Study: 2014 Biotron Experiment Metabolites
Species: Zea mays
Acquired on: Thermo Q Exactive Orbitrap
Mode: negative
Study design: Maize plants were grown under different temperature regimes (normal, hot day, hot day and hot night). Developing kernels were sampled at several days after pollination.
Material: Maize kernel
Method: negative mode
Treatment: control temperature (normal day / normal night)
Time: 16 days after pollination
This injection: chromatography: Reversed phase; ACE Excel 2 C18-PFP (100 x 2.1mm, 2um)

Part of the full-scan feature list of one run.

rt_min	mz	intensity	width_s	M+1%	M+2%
13.47	421.2270	8.3e4	6	-	-
13.47	465.2123	5.2e4	6	29	-
13.48	87.0084	2.3e5	118	-	-
13.50	441.2533	2.5e5	5	20	-
13.50	509.2386	3.2e4	4	-	-
13.52	485.2775	1.6e5	11	21	-
13.52	300.1236	4.4e4	6	-	-
13.52	553.2657	3.1e4	4	-	-
13.52	184.9159	2.4e4	45	-	-
13.53	379.1567	9.1e4	11	-	-
13.53	529.3063	5.8e4	5	30	-
13.53	573.3286	3.3e4	5	-	-
13.53	71.0131	2.9e4	29	-	-
13.53	447.1443	2.9e4	7	-	-
13.53	617.3556	2.2e4	4	-	-
13.55	821.5454	2.1e5	104	47	16
13.55	544.9669	2.0e5	15	11	-
13.56	656.2422	5.9e4	5	30	-
13.56	510.2367	3.2e4	5	-	-
13.56	299.2233	2.7e4	8	-	-
13.57	588.2499	1.5e5	5	25	-
13.58	363.0901	7.7e4	10	23	-
13.58	480.9717	3.8e4	11	-	-
13.60	832.6006	4.9e4	8	-	-
13.60	283.1913	3.7e4	8	-	-
13.60	725.3936	3.3e4	5	-	-
13.60	112.8631	2.5e4	9	-	-
13.60	478.2926	2.4e4	8	-	-
13.61	269.2124	9.8e4	5	-	-
13.61	890.5322	2.5e4	18	-	-
13.62	551.2596	2.9e5	8	24	-
13.62	619.2488	8.8e4	8	26	-
13.62	377.1931	3.0e4	8	-	-
13.62	825.5684	2.4e4	52	-	-
13.64	101.0242	1.8e5	509	5	-
13.64	93.0075	8.7e4	31	-	-
13.64	416.3380	5.4e4	5	-	-
13.64	296.2316	3.0e4	8	-	-
13.64	363.2147	2.7e4	8	-	-
13.64	687.2366	2.6e4	8	-	-
